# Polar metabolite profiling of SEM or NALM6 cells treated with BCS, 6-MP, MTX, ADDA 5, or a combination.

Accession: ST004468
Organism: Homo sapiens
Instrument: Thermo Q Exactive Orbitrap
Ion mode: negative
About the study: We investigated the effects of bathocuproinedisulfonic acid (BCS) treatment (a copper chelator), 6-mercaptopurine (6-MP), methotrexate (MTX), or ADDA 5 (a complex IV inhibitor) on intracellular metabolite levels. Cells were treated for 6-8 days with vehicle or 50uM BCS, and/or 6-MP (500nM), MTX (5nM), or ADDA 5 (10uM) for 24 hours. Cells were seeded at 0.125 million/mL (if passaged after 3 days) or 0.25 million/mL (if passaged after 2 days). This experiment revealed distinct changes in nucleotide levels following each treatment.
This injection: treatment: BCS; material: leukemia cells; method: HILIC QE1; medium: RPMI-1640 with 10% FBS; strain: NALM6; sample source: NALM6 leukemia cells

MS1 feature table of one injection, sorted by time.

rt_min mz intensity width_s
9.30 503.056 8.6e5 4
9.30 615.015 8.2e5 4
9.30 365.085 8.1e5 8
9.30 345.058 8.1e5 3
9.30 320.063 7.9e5 8
9.30 338.074 7.4e5 4
9.30 151.051 7.0e5 26
9.30 381.048 7.0e5 3
9.30 343.042 7.0e5 3
9.30 335.017 6.8e5 8
9.30 152.035 6.7e5 32
9.30 421.025 6.5e5 8
9.30 601.072 6.4e5 4
9.30 586.993 6.4e5 3
9.30 291.084 6.1e5 3
9.30 321.047 5.8e5 8
9.30 251.017 5.7e5 3
9.30 142.015 5.5e5 34
9.30 179.046 5.4e5 13
9.30 465.089 5.1e5 8
9.30 481.040 5.1e5 3
9.30 350.976 5.1e5 3
9.30 502.981 5.0e5 3
9.30 435.079 4.8e5 3
9.30 557.112 4.6e5 4
9.30 167.005 4.6e5 13
9.30 558.096 4.4e5 6
9.30 583.061 4.3e5 4
9.30 275.014 4.3e5 3
9.30 222.041 4.3e5 3
9.30 323.063 4.2e5 4
9.30 337.042 4.2e5 12
9.30 377.035 4.2e5 8
9.30 173.026 4.1e5 11
9.33 114.020 1.0e6 24
9.33 207.051 8.7e5 32
9.33 85.004 8.4e5 11
9.33 172.025 7.7e5 34
9.33 128.007 7.4e5 37
9.33 185.004 4.4e5 24
9.33 186.953 4.2e5 13
9.36 72.993 9.1e5 32
9.36 399.042 8.5e5 5
9.36 98.025 6.4e5 48
9.36 100.988 4.4e5 21
9.38 144.007 3.7e6 10
9.38 103.004 2.0e6 27
9.38 73.017 1.5e6 6
9.38 302.052 1.3e6 8
9.38 99.033 1.0e6 6
9.38 129.039 9.9e5 24
9.38 76.988 9.7e5 6
9.38 382.064 8.1e5 4
9.38 555.063 7.3e5 8
9.38 601.072 5.4e5 4
9.38 283.265 4.8e5 8
9.44 438.983 4.6e5 6
9.46 437.019 7.8e5 11
9.46 437.035 4.6e5 6
9.46 137.036 9.9e5 34
9.46 365.085 5.9e5 6
9.46 129.014 5.5e5 8
9.46 322.981 4.8e5 5
9.46 147.024 4.1e5 8
9.49 306.986 6.4e6 5
9.49 138.020 4.8e6 26
9.49 257.982 4.7e6 6
9.49 424.043 3.7e6 6
9.49 106.996 3.5e6 11
9.49 110.025 3.5e6 26
9.49 415.038 3.2e6 8
9.49 100.041 3.0e6 8
9.49 229.012 2.7e6 5
9.49 294.084 2.5e6 6
9.49 123.999 2.4e6 21
9.49 333.060 2.4e6 10
9.49 408.048 2.4e6 6
9.49 390.037 2.2e6 5
9.49 88.988 2.2e6 48
9.49 259.023 2.2e6 9
9.49 228.997 2.1e6 5
9.49 366.069 1.8e6 6
9.49 126.020 1.8e6 26
9.49 80.965 1.7e6 6
9.49 183.971 1.6e6 10
9.49 78.959 1.6e6 8
9.49 161.009 1.4e6 8
9.49 426.023 1.4e6 5
9.49 122.025 1.3e6 19
9.49 227.961 1.3e6 6
9.49 155.993 1.2e6 11
9.49 367.053 1.2e6 6
9.49 170.046 1.2e6 8
9.49 109.041 1.2e6 32
9.49 399.042 1.2e6 8
9.49 166.015 1.1e6 10
9.49 379.033 1.1e6 5
9.49 335.017 1.1e6 5
9.49 288.997 1.0e6 4
9.49 259.985 9.5e5 5
9.49 277.057 9.4e5 8
9.49 482.083 9.3e5 6
9.49 152.989 9.3e5 32
9.49 154.981 9.2e5 10
9.49 118.999 9.1e5 10
9.49 138.986 9.1e5 10
9.49 261.110 8.7e5 5
9.49 440.999 8.7e5 6
9.49 345.058 8.7e5 6
9.49 113.025 8.7e5 11
9.49 305.052 8.3e5 3
9.49 74.025 8.2e5 11
9.49 320.063 8.2e5 5
9.49 185.009 7.9e5 10
9.49 189.021 7.9e5 8
9.49 339.058 7.8e5 5
9.49 323.063 7.7e5 5
9.49 152.981 7.7e5 6
9.49 116.035 7.6e5 32
9.49 174.947 7.5e5 16
9.49 197.003 6.9e5 32
9.49 170.010 6.8e5 10
9.49 453.995 6.8e5 5
9.49 169.014 6.5e5 19
9.49 141.019 6.4e5 18
9.49 86.025 6.2e5 11
9.49 190.072 6.0e5 8
9.49 123.009 5.9e5 32
9.49 177.031 5.7e5 24
9.49 233.012 5.7e5 5
9.49 168.984 5.6e5 32
9.49 335.074 5.6e5 10
9.49 304.992 5.6e5 5
9.49 303.036 5.6e5 3
9.49 602.988 5.5e5 11
9.49 321.047 5.5e5 7
9.49 200.998 5.5e5 32
9.49 135.057 5.4e5 11
9.49 129.025 5.3e5 8
9.49 137.025 5.1e5 11
9.49 157.014 5.0e5 10
9.49 337.090 4.9e5 6
9.49 198.004 4.9e5 34
9.49 276.073 4.9e5 3
9.49 312.061 4.7e5 6
9.49 118.051 4.7e5 8
9.49 293.176 4.6e5 6
9.49 259.978 4.6e5 6
9.49 165.067 4.5e5 26
9.49 147.025 4.3e5 6
9.49 223.025 4.2e5 6
9.49 125.025 4.2e5 19
9.49 124.040 4.2e5 18
9.49 212.075 4.1e5 47
9.49 276.988 4.1e5 5
9.54 146.022 1.9e6 6
9.57 201.004 8.0e5 8
9.60 174.017 3.0e6 8
9.65 349.023 4.9e6 4
9.65 302.052 4.7e6 4
9.65 257.982 4.7e6 3
9.65 392.017 3.9e6 4
9.65 409.044 3.8e6 3
9.65 368.009 3.1e6 3
9.65 376.022 2.5e6 4
9.65 333.028 2.2e6 4
9.65 333.060 2.1e6 3
9.65 427.055 2.0e6 3
9.65 259.023 1.9e6 3
9.65 362.006 1.8e6 13
9.65 351.038 1.8e6 4
9.65 227.961 1.8e6 3
9.65 294.084 1.6e6 3
9.65 348.026 1.5e6 4
9.65 394.032 1.4e6 4
9.65 335.017 1.4e6 3
9.65 366.069 1.4e6 4
9.65 382.966 1.2e6 4
9.65 243.063 1.1e6 3
9.65 381.982 1.1e6 4
9.65 255.234 1.1e6 3
9.65 367.053 9.0e5 4
9.65 229.012 8.4e5 3
9.65 228.997 8.4e5 3
9.65 361.023 7.9e5 4
9.65 277.057 6.8e5 3
9.65 121.041 6.5e5 6
9.65 321.047 6.3e5 3
9.65 172.958 6.3e5 6
9.65 183.013 5.6e5 27
9.65 283.265 5.3e5 3
9.65 185.987 5.2e5 27
9.65 381.049 5.1e5 4
9.65 503.056 4.9e5 4
9.65 276.988 4.9e5 4
9.65 229.977 4.9e5 3
9.65 409.099 4.8e5 4
9.65 293.177 4.7e5 3
9.65 458.041 4.7e5 4
9.65 332.032 4.7e5 4
9.65 350.042 4.7e5 4
9.65 322.981 4.6e5 3
9.65 321.028 4.6e5 4
9.65 365.037 4.5e5 4
9.65 350.976 4.4e5 4
9.65 435.079 4.4e5 4
9.65 291.084 4.3e5 4
9.65 292.068 4.1e5 4
9.65 194.046 4.0e5 31
9.68 115.004 6.4e6 18
9.71 275.022 1.0e6 11
9.71 369.032 4.1e5 4
9.73 319.012 3.5e6 8
9.73 318.016 8.8e5 13
9.76 174.017 2.3e6 15
9.76 144.007 8.6e5 10
9.76 243.063 7.0e5 3
9.76 146.022 6.6e5 13
9.76 84.009 4.4e5 15
9.79 128.012 8.4e5 15
9.79 180.028 6.3e5 11
9.81 273.073 2.8e6 3
9.81 345.058 1.5e6 3
9.81 302.052 1.4e6 3
9.81 161.046 1.4e6 15
9.81 177.004 1.2e6 10
9.81 192.052 8.1e5 11
9.81 465.089 8.0e5 12
9.81 289.034 5.4e5 3
9.87 111.009 4.7e6 11
9.87 88.988 1.9e6 19
9.87 201.004 1.2e6 11
9.87 170.994 1.1e6 8
9.87 209.031 4.9e5 11
9.87 78.959 4.4e5 8
9.87 118.015 4.3e5 10
9.90 127.004 5.6e6 47
9.90 407.028 2.0e6 5
9.90 266.089 6.4e5 5
9.90 338.074 5.3e5 13
9.90 321.047 4.9e5 8
9.90 161.009 4.3e5 18
9.95 365.084 3.1e6 3
9.95 154.999 8.6e5 23
9.95 255.233 8.4e5 3
9.95 335.074 6.4e5 3
9.98 183.971 9.6e5 10
9.98 135.024 9.3e5 6
10.00 111.009 2.7e6 6
10.03 426.955 4.9e6 3
10.03 437.019 4.1e6 3
10.03 578.960 3.6e6 3
10.03 306.986 3.5e6 3
10.03 351.038 2.2e6 3
10.03 379.033 2.0e6 3
10.03 164.057 1.3e6 18
10.03 227.961 1.0e6 4
10.03 255.233 9.4e5 3
10.03 534.972 7.1e5 3
10.03 335.017 6.7e5 3
10.03 378.037 6.4e5 3
10.03 335.976 6.0e5 3
10.03 335.074 5.9e5 4
10.03 382.966 5.6e5 4
10.03 259.985 5.5e5 3
10.03 366.088 5.0e5 3
10.03 283.265 4.8e5 3
10.03 319.044 4.8e5 3
10.03 459.001 4.0e5 3
10.06 72.993 1.3e6 13
10.06 74.025 6.2e5 16
10.06 73.017 5.4e5 8
10.09 135.024 3.1e6 10
10.09 257.982 3.0e6 3
10.09 565.049 1.8e6 3
10.09 227.961 9.7e5 6
10.09 438.983 7.5e5 6
10.09 279.451 6.5e5 10
10.09 319.044 6.5e5 6
10.09 379.966 6.5e5 3
10.09 559.909 5.9e5 8
10.09 364.991 5.9e5 3
10.09 306.052 4.6e5 10
10.09 139.023 4.3e5 16
10.09 266.088 4.3e5 3
10.11 183.971 8.7e5 6
10.11 185.009 6.0e5 8
10.11 378.037 5.2e5 6
10.11 161.026 4.4e5 23
10.11 217.036 4.1e5 16
10.13 426.955 4.3e6 6
10.14 426.022 5.6e6 5
10.14 393.013 4.7e6 6
10.14 306.986 4.4e6 6
10.14 111.009 4.3e6 8
10.14 106.996 3.7e6 8
10.14 135.025 3.1e6 6
10.14 263.476 3.1e6 4
10.14 456.994 3.1e6 8
10.14 351.038 3.0e6 6
10.14 135.035 2.7e6 11
10.14 89.025 2.5e6 13
10.14 88.988 2.3e6 8
10.14 123.999 2.1e6 13
10.14 379.033 2.1e6 6
10.14 307.048 1.9e6 10
10.14 407.028 1.6e6 8
10.14 279.053 1.5e6 6
10.14 415.038 1.5e6 4
10.14 157.012 1.4e6 11
10.14 527.957 1.4e6 4
10.14 228.997 1.3e6 5
10.14 80.965 1.3e6 23
10.14 458.041 1.2e6 6
10.14 302.052 1.2e6 6
10.14 392.017 1.1e6 6
10.14 332.063 1.1e6 8
10.14 122.025 9.9e5 16
10.14 335.017 9.4e5 6
10.14 78.959 8.3e5 8
10.14 362.052 6.3e5 15
10.14 350.042 6.3e5 10
10.14 134.988 6.0e5 8
10.14 289.116 5.8e5 6
10.14 135.039 5.6e5 6
10.14 602.988 5.2e5 6
10.14 259.985 4.9e5 8
10.14 156.030 4.8e5 10
10.14 135.073 4.8e5 6
10.14 406.032 4.7e5 6
10.14 366.069 4.5e5 6
10.14 350.976 4.5e5 8
10.17 163.025 5.7e6 13
10.17 94.981 4.5e6 13
10.19 132.031 3.9e6 6
10.27 134.048 1.3e6 24
10.27 425.039 7.5e5 10
10.27 177.031 6.1e5 32
10.27 362.085 4.2e5 11
10.27 346.056 4.2e5 11
10.27 735.985 4.0e5 8
10.32 576.031 5.3e5 11
10.33 368.009 6.1e6 9
10.33 138.020 2.5e6 16
10.33 351.038 1.9e6 9
10.33 407.028 1.7e6 7
10.33 154.015 1.3e6 15
10.33 174.017 1.3e6 6
10.33 103.004 1.2e6 8
10.33 335.074 1.2e6 8
10.33 114.020 1.0e6 13
10.33 158.010 1.0e6 15
10.33 228.997 9.3e5 12
10.33 201.052 8.2e5 15
10.33 157.012 6.9e5 18
10.33 259.023 6.2e5 8
10.33 421.043 5.2e5 7
10.33 152.036 4.6e5 15
10.33 409.100 4.3e5 10
10.33 280.029 4.3e5 10
10.33 405.041 4.1e5 5
10.33 200.998 4.0e5 34
10.35 73.017 2.0e6 5
10.35 212.075 4.6e5 34
10.41 163.025 5.7e6 11
10.41 357.971 5.4e6 8
10.41 192.964 6.0e5 18
10.44 94.981 5.5e6 11
10.44 75.009 3.3e6 16
10.44 101.024 2.2e6 11
10.44 96.970 2.2e6 8
10.44 99.009 1.9e6 15
10.44 88.004 1.5e6 13
10.44 80.965 1.4e6 8
10.44 129.031 1.1e6 13
10.44 191.020 1.0e6 15
10.44 206.031 9.8e5 13
10.44 188.020 8.3e5 15
10.44 74.025 7.5e5 10
10.44 166.015 6.6e5 16
10.44 157.026 6.6e5 23
10.44 85.030 6.5e5 10
10.44 72.993 6.2e5 21
10.44 86.025 6.0e5 11
10.44 161.009 5.8e5 10
10.44 135.026 5.6e5 8
10.44 98.025 4.6e5 20
10.44 83.025 4.5e5 11
10.44 146.018 4.2e5 26
10.46 306.986 3.1e6 7
10.46 351.038 1.2e6 7
10.46 379.033 8.1e5 6
10.46 341.073 6.5e5 6
10.46 335.016 5.8e5 7
10.49 106.996 2.2e6 18
10.49 422.039 1.3e6 7
10.51 261.949 4.8e5 8
10.52 334.011 2.3e6 6
10.52 404.029 1.6e6 7
10.60 132.030 5.1e6 5
